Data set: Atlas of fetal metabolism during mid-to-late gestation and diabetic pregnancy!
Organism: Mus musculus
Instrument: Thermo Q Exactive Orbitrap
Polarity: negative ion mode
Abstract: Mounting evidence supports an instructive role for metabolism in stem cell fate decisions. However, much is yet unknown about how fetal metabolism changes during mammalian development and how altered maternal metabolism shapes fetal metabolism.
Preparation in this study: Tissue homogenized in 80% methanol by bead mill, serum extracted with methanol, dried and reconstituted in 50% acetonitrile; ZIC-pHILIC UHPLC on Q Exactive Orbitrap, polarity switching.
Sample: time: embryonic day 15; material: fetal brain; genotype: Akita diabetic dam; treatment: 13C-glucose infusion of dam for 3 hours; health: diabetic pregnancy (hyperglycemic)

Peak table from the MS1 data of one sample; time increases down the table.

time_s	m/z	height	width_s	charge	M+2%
238	164.0140	3.4e4	19	-	-
238	164.0646	3.3e4	13	-	-
238	411.1076	2.5e4	48	-	-
238	260.1285	2.2e4	98	-	-
241	224.0215	1.9e5	29	-	-
241	192.0644	1.3e5	25	-	-
241	147.0437	1.0e5	22	-	-
241	338.0359	7.7e4	25	-	-
241	199.0375	6.2e4	28	-	-
241	292.1394	6.1e4	41	-	-
241	258.0782	3.8e4	22	-	-
241	288.0887	3.2e4	13	-	-
241	298.1593	2.9e4	25	-	-
241	351.1315	2.5e4	13	-	-
241	169.0606	2.2e4	51	-	-
241	138.9861	2.2e4	117	-	-
244	90.0351	2.7e5	25	-	-
244	408.1399	2.2e5	25	1	-
244	182.9696	1.2e5	98	-	-
244	350.1082	1.0e5	38	-	-
244	104.0419	9.4e4	57	-	-
244	93.0339	8.7e4	29	-	-
244	183.0414	8.4e4	41	-	-
244	341.0784	7.2e4	22	1	-
244	90.0304	6.1e4	19	-	-
244	90.0387	5.6e4	29	-	-
244	434.1401	5.6e4	19	-	-
244	133.0299	5.5e4	25	-	-
244	111.0072	5.5e4	101	-	-
244	164.0923	5.1e4	25	-	-
244	210.0794	3.6e4	44	-	-
244	287.0208	3.4e4	19	-	-
244	440.0966	3.1e4	16	-	-
244	190.0792	2.8e4	19	-	-
244	251.0775	2.6e4	32	-	-
244	289.9878	2.5e4	25	-	-
244	301.1395	2.0e4	66	-	-
247	188.0506	2.2e5	25	-	-
247	433.0721	2.0e5	29	1	-
247	71.0124	1.4e5	70	-	-
